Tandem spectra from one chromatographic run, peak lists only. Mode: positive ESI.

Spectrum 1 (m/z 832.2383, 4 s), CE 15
147.065 / 20 | 149.044 / 5 | 151.050 / 2 | 207.035 / 23 | 208.032 / 3 | 221.085 / 54 | 222.083 / 15 | 266.998 / 23 | 268.003 / 4 | 281.052 / 81 | 282.046 / 6 | 282.055 / 3 | 282.061 / 3 | 283.046 / 3 | 283.056 / 3 | 324.988 / 5 | 326.961 / 3 | 326.970 / 5 | 341.018 / 15 | 342.017 / 6 | 343.020 / 3 | 355.070 / 100 | 356.068 / 22 | 356.079 / 8 | 357.069 / 23 | 358.067 / 2 | 359.024 / 2 | 400.985 / 7 | 401.987 / 5 | 402.981 / 4 | 415.036 / 10 | 416.030 / 8 | 429.086 / 10 | 503.113 / 3 | 832.229 / 7 | 832.248 / 8

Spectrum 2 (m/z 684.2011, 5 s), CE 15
147.067 / 25 | 149.044 / 3 | 207.027 / 8 | 207.034 / 31 | 208.033 / 6 | 209.030 / 3 | 221.084 / 36 | 222.091 / 3 | 223.064 / 3 | 225.046 / 5 | 267.000 / 25 | 267.996 / 4 | 268.004 / 4 | 281.047 / 13 | 281.053 / 13 | 282.045 / 2 | 282.052 / 7 | 324.985 / 13 | 325.987 / 5 | 341.017 / 100 | 342.018 / 30 | 343.014 / 20 | 344.015 / 3 | 355.069 / 32 | 356.070 / 15 | 357.064 / 3 | 357.074 / 3 | 359.025 / 3 | 400.982 / 7 | 401.987 / 4 | 429.088 / 35 | 430.087 / 23 | 431.081 / 8 | 431.090 / 6 | 432.085 / 4 | 684.197 / 9

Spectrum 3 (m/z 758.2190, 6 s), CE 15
147.066 / 32 | 147.070 / 6 | 149.045 / 7 | 149.064 / 3 | 207.032 / 18 | 208.036 / 4 | 221.084 / 27 | 222.084 / 3 | 222.090 / 5 | 223.083 / 4 | 267.001 / 15 | 281.051 / 100 | 282.052 / 24 | 283.047 / 15 | 299.061 / 4 | 324.988 / 4 | 326.965 / 13 | 326.974 / 4 | 327.969 / 5 | 328.966 / 4 | 341.017 / 46 | 342.017 / 18 | 343.013 / 4 | 355.062 / 5 | 355.072 / 20 | 400.987 / 4 | 415.038 / 19 | 415.048 / 4 | 416.034 / 6 | 429.077 / 5 | 429.088 / 14 | 430.087 / 10 | 503.108 / 15 | 504.102 / 4 | 505.104 / 5 | 758.218 / 20

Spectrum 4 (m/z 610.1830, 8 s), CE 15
147.066 / 33 | 149.045 / 11 | 177.113 / 3 | 207.034 / 8 | 221.081 / 35 | 221.087 / 37 | 222.085 / 14 | 250.966 / 6 | 265.019 / 11 | 266.998 / 100 | 267.997 / 9 | 268.004 / 15 | 268.996 / 5 | 281.051 / 78 | 282.047 / 6 | 282.056 / 7 | 300.001 / 6 | 326.962 / 4 | 326.969 / 15 | 355.067 / 55 | 355.074 / 49 | 356.071 / 40 | 357.065 / 24 | 357.083 / 3 | 358.075 / 5 | 384.951 / 4 | 400.985 / 38 | 400.996 / 6 | 401.974 / 6 | 401.988 / 10 | 402.987 / 4 | 403.983 / 5 | 415.033 / 11 | 415.039 / 4 | 455.127 / 18 | 610.183 / 8

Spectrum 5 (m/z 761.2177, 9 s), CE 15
112.897 / 17 | 147.066 / 51 | 148.066 / 11 | 208.031 / 9 | 209.029 / 12 | 221.082 / 15 | 221.088 / 36 | 222.080 / 10 | 222.087 / 41 | 223.092 / 9 | 266.996 / 16 | 267.999 / 22 | 281.046 / 63 | 281.052 / 75 | 282.048 / 38 | 282.058 / 18 | 283.048 / 100 | 284.050 / 19 | 284.058 / 15 | 327.967 / 19 | 341.011 / 19 | 342.019 / 14 | 343.015 / 69 | 344.014 / 15 | 344.023 / 17 | 356.065 / 17 | 357.062 / 16 | 416.036 / 15 | 417.035 / 33 | 418.033 / 14 | 429.092 / 9 | 432.091 / 11 | 505.096 / 9 | 505.108 / 13 | 506.104 / 10 | 761.224 / 25

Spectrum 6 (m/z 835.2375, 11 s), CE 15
112.897 / 14 | 114.895 / 18 | 147.067 / 16 | 149.047 / 16 | 149.062 / 14 | 207.036 / 26 | 221.087 / 41 | 222.084 / 48 | 223.091 / 19 | 267.002 / 27 | 268.998 / 56 | 274.987 / 12 | 281.052 / 100 | 282.053 / 56 | 283.046 / 22 | 283.055 / 21 | 287.166 / 13 | 302.062 / 17 | 326.966 / 18 | 327.961 / 14 | 341.025 / 16 | 343.018 / 31 | 355.071 / 73 | 356.065 / 27 | 356.072 / 79 | 357.066 / 73 | 358.068 / 38 | 415.030 / 13 | 578.517 / 12 | 607.915 / 12 | 719.924 / 14 | 731.299 / 13 | 793.527 / 14 | 800.515 / 12 | 835.231 / 20 | 835.244 / 25

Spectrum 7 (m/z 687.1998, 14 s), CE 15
147.069 / 48 | 148.065 / 12 | 207.033 / 46 | 208.033 / 13 | 209.030 / 19 | 221.084 / 60 | 222.090 / 19 | 223.080 / 34 | 267.003 / 38 | 269.000 / 32 | 281.051 / 15 | 282.048 / 17 | 282.054 / 23 | 283.041 / 14 | 296.105 / 14 | 341.011 / 21 | 341.021 / 100 | 342.015 / 29 | 343.014 / 93 | 343.025 / 18 | 344.014 / 63 | 345.016 / 13 | 346.694 / 13 | 355.066 / 16 | 355.073 / 13 | 357.065 / 31 | 357.073 / 24 | 361.027 / 12 | 401.182 / 12 | 430.081 / 18 | 430.090 / 15 | 431.082 / 36 | 431.091 / 27 | 431.100 / 22 | 432.077 / 11 | 491.057 / 14

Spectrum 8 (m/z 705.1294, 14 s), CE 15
114.058 / 8 | 118.891 / 14 | 123.082 / 16 | 176.876 / 10 | 176.952 / 12 | 209.010 / 10 | 227.201 / 22 | 234.148 / 8 | 250.782 / 9 | 255.166 / 12 | 262.246 / 12 | 265.054 / 9 | 292.287 / 9 | 294.845 / 10 | 295.155 / 10 | 323.250 / 9 | 324.981 / 9 | 356.781 / 10 | 371.101 / 9 | 417.291 / 14 | 424.329 / 9 | 435.217 / 12 | 436.727 / 14 | 438.942 / 9 | 503.126 / 13 | 551.819 / 14 | 557.155 / 13 | 582.620 / 10 | 631.442 / 10 | 666.481 / 9 | 676.472 / 11 | 678.461 / 9 | 687.517 / 9 | 703.317 / 10 | 703.361 / 17 | 705.125 / 100

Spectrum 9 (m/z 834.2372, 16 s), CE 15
147.067 / 39 | 148.068 / 11 | 221.086 / 53 | 222.084 / 20 | 222.090 / 13 | 223.090 / 11 | 265.018 / 11 | 266.997 / 51 | 267.994 / 15 | 267.999 / 16 | 268.996 / 22 | 281.051 / 100 | 282.045 / 20 | 282.052 / 41 | 283.048 / 45 | 284.047 / 15 | 326.968 / 17 | 327.962 / 10 | 341.009 / 18 | 341.017 / 38 | 342.020 / 23 | 343.013 / 12 | 355.070 / 80 | 356.069 / 93 | 357.069 / 73 | 358.069 / 15 | 402.985 / 12 | 410.718 / 9 | 415.038 / 14 | 417.037 / 10 | 422.931 / 13 | 430.095 / 21 | 431.107 / 11 | 514.296 / 9 | 583.489 / 12 | 834.238 / 34

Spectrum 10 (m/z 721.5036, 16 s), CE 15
112.896 / 44 | 113.071 / 42 | 113.145 / 30 | 114.893 / 29 | 140.108 / 32 | 192.975 / 23 | 232.808 / 19 | 244.790 / 55 | 255.163 / 22 | 309.127 / 22 | 312.306 / 23 | 336.691 / 22 | 336.805 / 30 | 344.302 / 19 | 356.699 / 27 | 358.819 / 22 | 380.310 / 19 | 381.322 / 19 | 398.471 / 23 | 419.920 / 27 | 422.073 / 23 | 422.652 / 19 | 440.160 / 40 | 526.620 / 40 | 526.670 / 31 | 540.140 / 44 | 551.194 / 19 | 556.983 / 26 | 566.822 / 19 | 567.568 / 26 | 575.034 / 19 | 584.364 / 25 | 632.004 / 25 | 650.284 / 26 | 696.526 / 20 | 721.497 / 100

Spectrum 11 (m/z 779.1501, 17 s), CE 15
112.899 / 8 | 114.895 / 8 | 115.012 / 15 | 139.914 / 6 | 152.865 / 6 | 173.091 / 6 | 176.876 / 7 | 209.011 / 14 | 243.162 / 15 | 255.237 / 8 | 260.765 / 8 | 309.132 / 6 | 326.922 / 6 | 372.653 / 7 | 372.756 / 7 | 403.117 / 7 | 452.794 / 6 | 458.102 / 9 | 479.038 / 6 | 496.536 / 7 | 499.157 / 7 | 509.447 / 7 | 509.456 / 9 | 536.400 / 8 | 543.632 / 6 | 544.522 / 6 | 546.696 / 8 | 627.350 / 9 | 635.231 / 6 | 670.503 / 6 | 679.278 / 6 | 692.958 / 10 | 728.174 / 6 | 736.339 / 9 | 762.463 / 15 | 779.145 / 100

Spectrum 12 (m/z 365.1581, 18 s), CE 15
109.102 / 11 | 123.033 / 8 | 123.058 / 9 | 125.057 / 21 | 130.128 / 22 | 132.082 / 23 | 132.890 / 8 | 138.131 / 12 | 145.048 / 12 | 145.112 / 8 | 153.074 / 15 | 158.061 / 14 | 178.018 / 10 | 200.979 / 10 | 213.139 / 9 | 216.071 / 15 | 233.047 / 10 | 236.955 / 21 | 240.170 / 14 | 240.234 / 10 | 275.128 / 14 | 276.176 / 11 | 284.920 / 10 | 288.339 / 9 | 296.909 / 11 | 307.369 / 14 | 324.319 / 16 | 324.985 / 10 | 325.148 / 16 | 326.965 / 100 | 350.246 / 15 | 365.160 / 10

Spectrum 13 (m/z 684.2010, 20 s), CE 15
147.068 / 27 | 149.046 / 4 | 207.032 / 37 | 209.033 / 5 | 221.085 / 32 | 222.089 / 5 | 223.085 / 3 | 225.043 / 3 | 266.993 / 5 | 267.001 / 21 | 268.000 / 4 | 268.996 / 7 | 281.047 / 8 | 281.054 / 13 | 282.050 / 5 | 283.046 / 5 | 324.986 / 16 | 325.989 / 3 | 326.965 / 3 | 341.018 / 100 | 342.017 / 25 | 343.015 / 16 | 344.017 / 4 | 355.070 / 34 | 356.067 / 7 | 356.078 / 6 | 357.069 / 3 | 359.035 / 3 | 400.985 / 17 | 401.979 / 4 | 402.985 / 4 | 429.088 / 44 | 430.090 / 20 | 431.080 / 5 | 431.091 / 4 | 684.191 / 10

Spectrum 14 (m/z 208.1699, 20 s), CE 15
102.035 / 1 | 106.064 / 2 | 109.078 / 2 | 110.061 / 1 | 118.065 / 2 | 134.063 / 1 | 136.076 / 4 | 137.081 / 3 | 139.088 / 3 | 148.076 / 10 | 149.079 / 3 | 150.088 / 4 | 151.098 / 5 | 153.089 / 2 | 162.088 / 8 | 162.093 / 22 | 163.096 / 3 | 165.067 / 2 | 165.116 / 8 | 168.060 / 2 | 176.105 / 12 | 176.109 / 14 | 177.112 / 5 | 177.117 / 19 | 178.123 / 64 | 179.126 / 7 | 192.138 / 100 | 193.146 / 34 | 193.151 / 9 | 193.168 / 5 | 193.191 / 2 | 194.114 / 1 | 194.149 / 18 | 194.172 / 3 | 205.804 / 2 | 208.169 / 91

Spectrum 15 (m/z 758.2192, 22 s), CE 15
147.065 / 25 | 149.046 / 3 | 207.032 / 20 | 221.085 / 25 | 222.084 / 4 | 225.044 / 5 | 265.019 / 7 | 266.995 / 6 | 267.003 / 7 | 281.051 / 100 | 282.049 / 18 | 282.058 / 3 | 283.039 / 3 | 283.047 / 7 | 283.053 / 3 | 299.067 / 3 | 324.986 / 4 | 326.966 / 21 | 328.964 / 4 | 341.019 / 40 | 342.017 / 11 | 342.024 / 5 | 343.010 / 3 | 343.020 / 5 | 355.068 / 18 | 356.069 / 7 | 357.070 / 3 | 415.035 / 12 | 416.037 / 7 | 429.087 / 13 | 430.084 / 5 | 431.087 / 3 | 503.110 / 17 | 504.101 / 7 | 504.112 / 3 | 758.222 / 12

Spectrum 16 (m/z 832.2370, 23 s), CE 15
147.068 / 16 | 149.045 / 5 | 207.032 / 17 | 221.084 / 44 | 222.083 / 4 | 222.092 / 4 | 267.000 / 32 | 268.002 / 8 | 268.996 / 4 | 281.050 / 68 | 281.057 / 24 | 282.051 / 22 | 282.057 / 7 | 283.052 / 7 | 324.987 / 3 | 326.962 / 14 | 327.963 / 5 | 328.959 / 4 | 341.017 / 29 | 342.018 / 3 | 343.013 / 9 | 355.069 / 100 | 356.067 / 15 | 356.075 / 12 | 357.069 / 16 | 400.979 / 10 | 400.989 / 6 | 401.987 / 9 | 402.980 / 4 | 415.035 / 10 | 429.091 / 11 | 430.091 / 4 | 461.951 / 3 | 503.108 / 5 | 827.982 / 5 | 832.231 / 14

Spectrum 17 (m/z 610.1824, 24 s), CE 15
147.063 / 12 | 147.068 / 17 | 148.068 / 5 | 149.046 / 7 | 204.931 / 3 | 207.033 / 4 | 221.083 / 38 | 222.084 / 8 | 223.082 / 5 | 266.995 / 45 | 267.003 / 37 | 268.000 / 18 | 268.994 / 10 | 281.052 / 45 | 282.053 / 10 | 283.050 / 9 | 285.012 / 5 | 299.056 / 3 | 326.968 / 10 | 327.957 / 3 | 339.038 / 3 | 341.015 / 3 | 355.069 / 100 | 356.067 / 26 | 356.075 / 13 | 357.066 / 10 | 357.074 / 5 | 358.069 / 5 | 384.954 / 4 | 386.951 / 3 | 400.982 / 17 | 401.981 / 11 | 402.978 / 6 | 415.030 / 8 | 415.043 / 4 | 610.182 / 5

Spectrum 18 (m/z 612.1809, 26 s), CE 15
112.896 / 17 | 148.071 / 22 | 149.063 / 13 | 207.038 / 15 | 208.032 / 12 | 221.081 / 36 | 221.088 / 49 | 222.084 / 46 | 223.083 / 30 | 227.204 / 18 | 243.116 / 53 | 265.017 / 19 | 265.024 / 20 | 267.000 / 83 | 267.998 / 50 | 268.996 / 73 | 270.992 / 12 | 281.049 / 61 | 282.048 / 38 | 282.058 / 24 | 283.049 / 63 | 285.006 / 15 | 327.963 / 23 | 327.969 / 17 | 328.967 / 12 | 341.023 / 12 | 355.068 / 66 | 355.076 / 26 | 356.071 / 43 | 357.069 / 100 | 358.067 / 39 | 400.977 / 18 | 401.982 / 20 | 402.992 / 16 | 416.035 / 13 | 612.180 / 15

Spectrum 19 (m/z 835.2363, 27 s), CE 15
112.896 / 16 | 147.067 / 42 | 149.050 / 13 | 208.036 / 15 | 221.086 / 74 | 222.084 / 31 | 223.083 / 31 | 266.998 / 36 | 267.999 / 16 | 268.998 / 21 | 281.051 / 73 | 282.045 / 15 | 282.054 / 62 | 283.046 / 40 | 283.055 / 15 | 283.103 / 16 | 285.988 / 16 | 326.962 / 22 | 338.097 / 31 | 341.018 / 37 | 342.013 / 14 | 355.071 / 91 | 356.072 / 69 | 357.066 / 100 | 358.065 / 17 | 358.074 / 15 | 402.988 / 19 | 415.037 / 15 | 417.032 / 14 | 429.055 / 18 | 504.112 / 15 | 525.918 / 17 | 563.501 / 19 | 565.514 / 14 | 811.606 / 14 | 835.236 / 22

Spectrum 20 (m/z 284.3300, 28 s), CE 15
105.070 / 5 | 106.928 / 3 | 108.081 / 4 | 119.057 / 2 | 120.078 / 2 | 159.118 / 3 | 171.079 / 4 | 178.969 / 4 | 180.960 / 3 | 184.169 / 6 | 188.155 / 5 | 191.007 / 3 | 194.117 / 4 | 204.002 / 4 | 213.067 / 4 | 225.105 / 2 | 237.112 / 2 | 242.111 / 2 | 242.137 / 3 | 251.254 / 8 | 253.163 / 2 | 258.133 / 5 | 258.195 / 3 | 267.134 / 3 | 284.332 / 100

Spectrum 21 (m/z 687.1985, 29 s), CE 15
112.896 / 15 | 147.064 / 35 | 149.062 / 16 | 162.035 / 22 | 193.037 / 16 | 207.034 / 32 | 208.036 / 14 | 209.031 / 19 | 210.025 / 14 | 221.088 / 24 | 222.083 / 20 | 222.090 / 38 | 223.082 / 39 | 267.000 / 22 | 268.997 / 34 | 281.049 / 49 | 284.846 / 16 | 325.985 / 16 | 326.979 / 14 | 341.017 / 48 | 342.011 / 17 | 342.017 / 27 | 343.014 / 100 | 344.015 / 23 | 355.069 / 30 | 356.074 / 49 | 357.057 / 14 | 357.068 / 38 | 358.068 / 28 | 402.975 / 22 | 402.987 / 18 | 409.460 / 26 | 429.086 / 20 | 430.092 / 40 | 431.087 / 62 | 537.489 / 14

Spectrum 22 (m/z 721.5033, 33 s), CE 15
222.093 / 26 | 286.999 / 31 | 296.735 / 25 | 309.770 / 21 | 327.033 / 36 | 339.323 / 21 | 344.881 / 30 | 345.653 / 39 | 347.344 / 22 | 347.924 / 26 | 374.747 / 26 | 378.138 / 54 | 414.730 / 34 | 428.703 / 21 | 461.800 / 21 | 468.361 / 22 | 474.485 / 28 | 487.751 / 22 | 488.215 / 36 | 496.926 / 25 | 519.714 / 27 | 547.325 / 21 | 565.271 / 41 | 567.899 / 34 | 586.124 / 21 | 587.981 / 35 | 623.195 / 28 | 623.735 / 36 | 642.474 / 26 | 647.234 / 45 | 656.315 / 24 | 681.157 / 48 | 710.334 / 53 | 710.494 / 33 | 716.874 / 31 | 721.496 / 100

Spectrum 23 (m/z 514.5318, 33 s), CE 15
112.897 / 9 | 114.895 / 4 | 125.914 / 2 | 147.065 / 2 | 176.880 / 4 | 187.126 / 4 | 193.160 / 2 | 196.942 / 4 | 226.243 / 5 | 226.253 / 2 | 226.257 / 5 | 239.258 / 3 | 240.269 / 16 | 241.252 / 2 | 241.270 / 5 | 268.294 / 2 | 281.048 / 3 | 284.765 / 2 | 287.008 / 2 | 324.319 / 2 | 324.910 / 2 | 355.187 / 4 | 363.137 / 2 | 374.106 / 3 | 382.894 / 2 | 422.467 / 32 | 422.477 / 14 | 423.472 / 16 | 436.348 / 2 | 437.678 / 2 | 441.196 / 2 | 447.730 / 2 | 454.465 / 2 | 456.248 / 4 | 480.847 / 2 | 514.532 / 100

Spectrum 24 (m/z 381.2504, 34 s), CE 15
112.896 / 56 | 133.099 / 39 | 146.925 / 43 | 153.072 / 56 | 167.092 / 32 | 173.132 / 39 | 183.116 / 39 | 196.884 / 52 | 198.105 / 49 | 209.009 / 69 | 212.102 / 100 | 212.107 / 54 | 212.238 / 30 | 213.106 / 45 | 223.104 / 30 | 230.148 / 71 | 231.206 / 41 | 235.125 / 32 | 239.930 / 30 | 240.235 / 79 | 241.236 / 60 | 250.018 / 52 | 279.195 / 36 | 284.132 / 36 | 293.127 / 45 | 296.121 / 52 | 308.329 / 86 | 324.324 / 45 | 324.981 / 58 | 338.307 / 34 | 341.019 / 58 | 353.394 / 75 | 363.348 / 34 | 364.359 / 39 | 379.277 / 52 | 381.249 / 60

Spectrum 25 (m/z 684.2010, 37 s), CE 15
147.066 / 29 | 149.047 / 5 | 207.032 / 40 | 208.034 / 6 | 209.030 / 3 | 221.085 / 53 | 222.086 / 10 | 223.082 / 3 | 266.997 / 26 | 267.004 / 7 | 268.001 / 8 | 269.000 / 3 | 281.051 / 37 | 282.054 / 5 | 324.985 / 9 | 324.992 / 4 | 326.968 / 4 | 341.017 / 100 | 342.011 / 6 | 342.020 / 28 | 343.009 / 11 | 343.019 / 11 | 355.070 / 39 | 356.070 / 7 | 357.068 / 9 | 400.979 / 7 | 400.989 / 9 | 401.987 / 3 | 425.870 / 4 | 429.083 / 19 | 429.093 / 30 | 430.081 / 5 | 430.090 / 19 | 431.086 / 20 | 432.086 / 5 | 684.201 / 7

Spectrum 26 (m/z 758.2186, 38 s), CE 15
147.066 / 26 | 148.066 / 4 | 149.044 / 6 | 149.049 / 3 | 207.033 / 15 | 221.084 / 25 | 222.088 / 5 | 265.022 / 3 | 266.998 / 9 | 267.005 / 3 | 281.051 / 100 | 282.050 / 24 | 282.058 / 6 | 283.048 / 18 | 324.989 / 4 | 326.962 / 6 | 326.969 / 8 | 341.017 / 47 | 342.016 / 14 | 343.016 / 6 | 355.062 / 5 | 355.074 / 15 | 356.070 / 6 | 357.066 / 5 | 400.987 / 3 | 415.030 / 4 | 415.039 / 6 | 417.035 / 4 | 429.081 / 4 | 429.090 / 14 | 430.091 / 5 | 431.087 / 4 | 503.106 / 13 | 504.104 / 6 | 505.104 / 5 | 758.221 / 9

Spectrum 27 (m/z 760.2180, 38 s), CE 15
147.067 / 17 | 149.045 / 8 | 207.031 / 31 | 208.034 / 8 | 221.083 / 42 | 224.117 / 25 | 267.997 / 16 | 281.050 / 100 | 281.056 / 38 | 282.052 / 74 | 283.043 / 13 | 283.052 / 22 | 284.050 / 10 | 326.959 / 7 | 326.966 / 20 | 327.963 / 12 | 341.013 / 20 | 341.020 / 30 | 342.019 / 30 | 343.014 / 9 | 343.022 / 8 | 355.067 / 16 | 356.071 / 18 | 357.064 / 10 | 415.034 / 16 | 416.039 / 13 | 417.032 / 8 | 418.029 / 6 | 429.087 / 13 | 430.085 / 15 | 431.085 / 10 | 503.108 / 10 | 504.100 / 7 | 505.107 / 15 | 760.212 / 13 | 760.228 / 13

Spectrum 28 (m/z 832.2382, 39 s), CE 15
147.065 / 22 | 149.044 / 8 | 207.032 / 21 | 221.084 / 44 | 222.082 / 4 | 222.090 / 7 | 223.083 / 4 | 225.045 / 5 | 266.999 / 29 | 268.001 / 5 | 268.995 / 4 | 269.002 / 3 | 279.002 / 4 | 281.050 / 67 | 282.051 / 20 | 283.046 / 5 | 326.965 / 10 | 341.012 / 16 | 341.021 / 16 | 342.016 / 6 | 343.019 / 5 | 355.068 / 100 | 356.063 / 11 | 356.072 / 14 | 356.079 / 7 | 357.066 / 16 | 357.075 / 8 | 400.983 / 11 | 415.032 / 9 | 415.043 / 4 | 416.042 / 5 | 429.087 / 5 | 430.084 / 7 | 503.108 / 6 | 577.122 / 3 | 832.232 / 17

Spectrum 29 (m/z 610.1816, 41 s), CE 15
147.065 / 29 | 148.067 / 7 | 149.043 / 5 | 207.034 / 10 | 221.083 / 31 | 221.087 / 19 | 222.081 / 9 | 223.079 / 3 | 248.994 / 4 | 250.968 / 5 | 266.999 / 71 | 267.994 / 4 | 268.001 / 8 | 268.974 / 3 | 268.999 / 9 | 281.050 / 52 | 281.093 / 3 | 282.052 / 15 | 283.051 / 9 | 283.263 / 5 | 299.061 / 4 | 326.966 / 13 | 341.017 / 3 | 355.068 / 100 | 355.076 / 27 | 356.069 / 41 | 357.061 / 10 | 357.070 / 12 | 384.956 / 4 | 400.983 / 26 | 401.983 / 8 | 402.983 / 4 | 415.031 / 4 | 415.041 / 4 | 464.952 / 5 | 610.181 / 8

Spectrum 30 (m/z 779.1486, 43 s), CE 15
109.099 / 4 | 112.894 / 7 | 112.898 / 5 | 135.116 / 6 | 156.081 / 4 | 193.035 / 7 | 242.871 / 4 | 264.753 / 6 | 292.220 / 4 | 303.304 / 4 | 351.248 / 8 | 372.748 / 6 | 378.677 / 6 | 421.235 / 4 | 435.677 / 6 | 479.398 / 5 | 487.568 / 4 | 508.446 / 9 | 509.454 / 7 | 510.814 / 5 | 517.618 / 6 | 551.238 / 5 | 561.088 / 4 | 564.430 / 4 | 587.091 / 4 | 619.452 / 5 | 635.214 / 8 | 636.405 / 5 | 643.074 / 11 | 689.003 / 6 | 721.455 / 4 | 740.887 / 5 | 746.429 / 5 | 773.905 / 5 | 775.646 / 6 | 779.152 / 100

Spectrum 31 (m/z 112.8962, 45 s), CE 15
101.542 / 100

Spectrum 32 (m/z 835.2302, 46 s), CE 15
147.066 / 51 | 148.068 / 16 | 207.035 / 36 | 208.035 / 14 | 221.085 / 56 | 222.087 / 46 | 223.080 / 12 | 224.085 / 12 | 266.997 / 38 | 281.052 / 68 | 282.048 / 12 | 282.054 / 17 | 282.064 / 14 | 283.044 / 14 | 283.052 / 29 | 284.047 / 13 | 284.054 / 13 | 341.012 / 18 | 341.021 / 19 | 342.016 / 15 | 343.018 / 18 | 355.068 / 100 | 356.075 / 41 | 357.063 / 20 | 357.070 / 49 | 357.077 / 36 | 358.062 / 13 | 358.070 / 22 | 401.986 / 13 | 415.032 / 21 | 431.079 / 16 | 432.089 / 14 | 433.095 / 12 | 456.559 / 21 | 563.497 / 14 | 808.587 / 15

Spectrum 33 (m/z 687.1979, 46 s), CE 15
147.066 / 20 | 149.063 / 13 | 207.034 / 52 | 209.029 / 19 | 221.082 / 15 | 221.087 / 15 | 222.081 / 10 | 222.089 / 20 | 223.079 / 16 | 223.084 / 25 | 266.996 / 12 | 268.995 / 11 | 269.005 / 15 | 281.052 / 19 | 282.050 / 16 | 283.042 / 16 | 324.991 / 11 | 325.983 / 11 | 341.017 / 59 | 342.017 / 57 | 343.015 / 100 | 344.010 / 13 | 344.016 / 17 | 345.009 / 21 | 355.071 / 11 | 356.064 / 17 | 356.074 / 18 | 357.070 / 33 | 357.083 / 13 | 403.985 / 11 | 429.086 / 30 | 430.084 / 12 | 431.086 / 40 | 432.077 / 14 | 432.092 / 11 | 687.192 / 21

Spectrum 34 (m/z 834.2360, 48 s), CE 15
147.067 / 35 | 207.037 / 10 | 209.030 / 11 | 221.084 / 95 | 222.085 / 20 | 223.080 / 12 | 223.088 / 9 | 266.999 / 47 | 268.000 / 12 | 268.994 / 28 | 281.051 / 100 | 282.052 / 35 | 283.047 / 43 | 327.973 / 11 | 341.013 / 16 | 341.024 / 22 | 342.018 / 18 | 343.020 / 17 | 355.068 / 88 | 356.064 / 42 | 356.073 / 61 | 357.069 / 55 | 358.069 / 14 | 400.985 / 10 | 401.980 / 10 | 401.989 / 11 | 402.977 / 10 | 415.031 / 13 | 417.033 / 9 | 419.038 / 10 | 429.092 / 12 | 506.110 / 10 | 578.123 / 10 | 626.237 / 12 | 834.230 / 19 | 834.243 / 10

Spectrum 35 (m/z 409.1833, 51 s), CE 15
102.095 / 37 | 105.068 / 24 | 120.083 / 29 | 120.088 / 20 | 121.101 / 43 | 135.119 / 63 | 136.162 / 54 | 139.121 / 34 | 149.134 / 44 | 158.096 / 20 | 159.041 / 24 | 160.118 / 24 | 162.125 / 44 | 177.123 / 30 | 191.185 / 64 | 193.033 / 41 | 210.129 / 28 | 231.217 / 33 | 235.996 / 24 | 261.138 / 24 | 268.260 / 64 | 269.263 / 29 | 292.843 / 29 | 305.179 / 53 | 308.164 / 24 | 308.805 / 26 | 314.120 / 24 | 316.290 / 28 | 353.092 / 23 | 364.250 / 36 | 366.125 / 33 | 374.317 / 24 | 384.221 / 26 | 384.359 / 20 | 396.339 / 23 | 409.180 / 100

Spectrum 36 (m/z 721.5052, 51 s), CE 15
114.892 / 100 | 121.100 / 51 | 139.913 / 59 | 139.945 / 43 | 176.880 / 67 | 211.133 / 82 | 213.847 / 59 | 229.035 / 45 | 232.808 / 41 | 249.032 / 65 | 249.090 / 51 | 253.058 / 63 | 255.226 / 47 | 265.794 / 43 | 283.260 / 84 | 306.741 / 65 | 341.096 / 41 | 421.034 / 47 | 429.088 / 43 | 454.782 / 43 | 514.689 / 41 | 515.136 / 57 | 530.261 / 47 | 574.215 / 49 | 602.387 / 49 | 608.511 / 41 | 615.600 / 55 | 636.964 / 71 | 663.496 / 41 | 676.492 / 41 | 693.467 / 47 | 695.592 / 51 | 704.511 / 75 | 707.367 / 80 | 717.376 / 41 | 721.502 / 53

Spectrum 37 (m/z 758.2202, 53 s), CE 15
147.066 / 29 | 149.044 / 7 | 207.032 / 21 | 221.079 / 9 | 221.086 / 22 | 222.086 / 9 | 266.997 / 12 | 281.051 / 100 | 282.052 / 19 | 283.047 / 9 | 283.054 / 8 | 299.060 / 7 | 324.986 / 4 | 324.992 / 4 | 326.966 / 22 | 327.957 / 3 | 327.966 / 5 | 341.018 / 47 | 342.011 / 5 | 342.017 / 13 | 342.026 / 3 | 343.019 / 4 | 355.070 / 13 | 356.069 / 4 | 400.984 / 4 | 415.038 / 15 | 416.032 / 5 | 417.031 / 6 | 429.089 / 17 | 430.091 / 4 | 503.108 / 15 | 504.103 / 4 | 504.112 / 4 | 505.108 / 4 | 758.210 / 6 | 758.225 / 10

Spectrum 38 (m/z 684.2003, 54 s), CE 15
112.898 / 5 | 147.066 / 25 | 148.067 / 3 | 149.047 / 5 | 207.033 / 40 | 208.031 / 4 | 209.029 / 3 | 221.085 / 40 | 222.084 / 4 | 222.090 / 4 | 223.063 / 3 | 223.081 / 7 | 266.998 / 20 | 268.000 / 5 | 269.000 / 5 | 281.050 / 24 | 282.052 / 6 | 283.054 / 3 | 324.987 / 11 | 325.989 / 4 | 341.018 / 100 | 342.018 / 29 | 343.015 / 18 | 343.025 / 3 | 355.068 / 39 | 356.068 / 8 | 356.075 / 3 | 357.074 / 3 | 360.032 / 3 | 400.983 / 13 | 401.986 / 4 | 429.088 / 53 | 430.083 / 6 | 430.091 / 15 | 431.085 / 11 | 684.209 / 8

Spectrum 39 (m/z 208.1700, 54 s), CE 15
105.069 / 3 | 106.064 / 2 | 108.068 / 3 | 108.081 / 2 | 122.060 / 5 | 123.093 / 2 | 134.096 / 2 | 136.075 / 2 | 136.081 / 2 | 136.100 / 3 | 137.079 / 2 | 139.083 / 2 | 146.078 / 3 | 148.075 / 8 | 150.092 / 3 | 152.078 / 2 | 153.137 / 6 | 162.092 / 26 | 163.093 / 2 | 163.100 / 3 | 165.116 / 6 | 166.131 / 3 | 166.147 / 3 | 168.080 / 2 | 175.125 / 2 | 176.109 / 26 | 177.106 / 4 | 177.111 / 8 | 177.117 / 15 | 178.124 / 24 | 179.127 / 6 | 180.015 / 2 | 192.138 / 95 | 193.145 / 52 | 194.153 / 6 | 208.169 / 100

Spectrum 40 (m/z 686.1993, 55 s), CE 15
147.067 / 19 | 148.066 / 11 | 149.042 / 10 | 151.039 / 9 | 207.033 / 56 | 208.032 / 24 | 209.028 / 11 | 221.084 / 49 | 221.091 / 14 | 222.088 / 9 | 223.080 / 14 | 265.020 / 10 | 266.998 / 41 | 267.998 / 17 | 268.996 / 12 | 269.003 / 9 | 281.053 / 60 | 282.051 / 25 | 283.044 / 15 | 324.982 / 20 | 325.989 / 10 | 341.014 / 68 | 341.024 / 24 | 342.020 / 75 | 343.015 / 100 | 344.020 / 17 | 345.014 / 16 | 355.067 / 19 | 356.073 / 38 | 357.066 / 26 | 429.089 / 13 | 430.095 / 35 | 431.089 / 46 | 432.085 / 9 | 686.193 / 9 | 686.208 / 13

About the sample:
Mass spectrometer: Waters SYNAPT G2-S
